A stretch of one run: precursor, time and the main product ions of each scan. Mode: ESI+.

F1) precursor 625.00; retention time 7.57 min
strong (>30%): 84.960 201.048 236.144 279.094 280.206 286.253 288.269 298.254 300.269 306.291 312.269
medium (5-30%): 91.054 100.076 221.121 248.064 252.175 262.160 263.162 266.192 268.207 270.222 278.190 282.222 284.237 292.209 294.222 295.130 296.239 301.078 301.272 310.254 317.135 333.107 333.204 335.220 339.123

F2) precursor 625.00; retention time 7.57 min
strong (>30%): 84.960 201.047 236.144 262.160 279.094 280.208 286.253 288.270 298.253 300.269 306.291 312.270 339.122
medium (5-30%): 91.055 97.969 221.118 237.145 248.067 252.175 263.162 266.191 268.207 270.223 278.191 282.220 284.239 292.207 294.223 295.130 296.239 301.272 307.294 310.255 333.106 333.205 335.220

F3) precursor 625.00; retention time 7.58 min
strong (>30%): 84.960 201.047 236.144 279.093 280.207 286.253 288.269 298.254 300.270 306.291 312.269 339.123
medium (5-30%): 91.054 100.076 221.120 237.147 248.066 252.176 262.160 263.162 266.191 268.207 270.222 282.221 284.238 294.221 295.132 296.239 301.077 301.272 307.294 310.255 333.106 333.204 335.221 582.312

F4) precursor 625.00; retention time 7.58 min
strong (>30%): 84.960 201.047 236.144 279.094 280.206 286.254 298.254 300.269 306.291 312.270 339.123
medium (5-30%): 91.055 100.076 221.119 237.147 248.066 252.175 262.159 263.161 266.191 268.207 270.222 282.222 284.239 288.270 292.207 294.222 295.131 296.237 301.075 301.272 307.294 310.252 333.106 333.205 335.219

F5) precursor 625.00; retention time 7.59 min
strong (>30%): 84.960 201.047 236.144 279.095 298.254 300.269 306.291 312.269
medium (5-30%): 100.076 221.120 237.148 248.066 250.159 252.175 256.207 262.161 268.206 270.223 280.207 282.223 284.238 286.253 288.269 292.206 294.223 295.131 296.238 301.271 302.285 313.273 333.105 333.206 335.220 339.123 409.187 437.195

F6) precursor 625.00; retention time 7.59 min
strong (>30%): 84.960 201.047 236.144 279.094 286.253 298.254 300.269 312.269
medium (5-30%): 91.054 221.119 237.147 248.066 250.159 252.175 256.206 262.160 266.191 268.206 280.207 282.222 284.239 288.269 292.206 294.222 295.131 296.238 301.272 302.284 306.291 310.253 313.273 333.204 335.219 339.121 409.186 437.195

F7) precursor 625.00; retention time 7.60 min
strong (>30%): 84.960 201.047 236.144 248.066 279.093 286.254 298.254 300.269 312.270 437.194
medium (5-30%): 100.076 221.119 237.148 250.159 252.176 256.205 262.159 266.191 268.206 280.207 282.222 284.237 288.269 292.206 294.222 295.132 296.237 301.272 302.285 306.292 310.254 313.273 333.204 335.219 339.121 409.185

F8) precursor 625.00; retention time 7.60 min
strong (>30%): 84.960 201.047 236.144 248.067 279.094 280.208 286.254 298.254 300.269 312.269 437.194
medium (5-30%): 91.053 100.076 221.121 237.147 250.159 252.177 256.207 266.191 268.206 270.224 278.189 282.222 284.237 288.270 292.207 294.222 296.239 301.273 302.284 310.255 313.274 333.205 335.219 339.122 409.185

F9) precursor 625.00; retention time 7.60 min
strong (>30%): 84.960 201.047 236.144 248.066 268.207 279.094 280.207 286.254 288.270 298.253 300.269 312.269 409.185 437.195
medium (5-30%): 91.055 100.077 119.086 148.076 221.120 237.146 250.160 256.207 263.163 266.192 270.222 272.240 282.222 284.237 294.221 296.239 301.274 302.284 310.256 313.272 333.204 335.221

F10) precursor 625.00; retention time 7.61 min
strong (>30%): 84.960 201.047 236.143 256.207 268.207 279.095 280.207 286.254 288.269 294.222 298.253 300.269 312.269 409.185 437.195
medium (5-30%): 91.055 100.078 148.076 221.120 248.067 248.145 250.160 266.191 270.223 272.239 282.222 284.239 292.207 296.238 301.274 302.284 310.254 313.273 333.203 335.219 397.186

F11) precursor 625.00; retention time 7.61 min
strong (>30%): 84.960 201.047 236.144 256.206 268.206 279.093 280.207 286.254 298.254 300.269 312.269 397.185 409.184 437.194
medium (5-30%): 91.055 100.076 148.077 221.121 248.065 250.158 252.176 266.192 270.222 272.239 277.179 278.191 282.222 284.239 288.269 292.205 294.222 296.239 301.273 310.254 333.204 335.221

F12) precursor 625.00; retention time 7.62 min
strong (>30%): 84.960 201.048 236.145 256.207 268.207 279.093 280.207 282.223 286.253 288.270 294.222 298.253 300.269 312.269 397.184 409.184
medium (5-30%): 91.055 100.076 148.076 221.119 248.144 250.160 266.190 270.223 276.175 284.238 292.207 296.239 301.275 310.254 313.273 314.285 333.205 335.218 351.211 437.194

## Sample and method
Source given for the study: cover crops
Preparation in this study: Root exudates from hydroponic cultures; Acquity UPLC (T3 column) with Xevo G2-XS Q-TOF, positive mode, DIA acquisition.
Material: root exudate
Method: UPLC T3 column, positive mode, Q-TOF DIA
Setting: hydroponic
Study: CoverCrop RootExudates LCMS/MS DIA
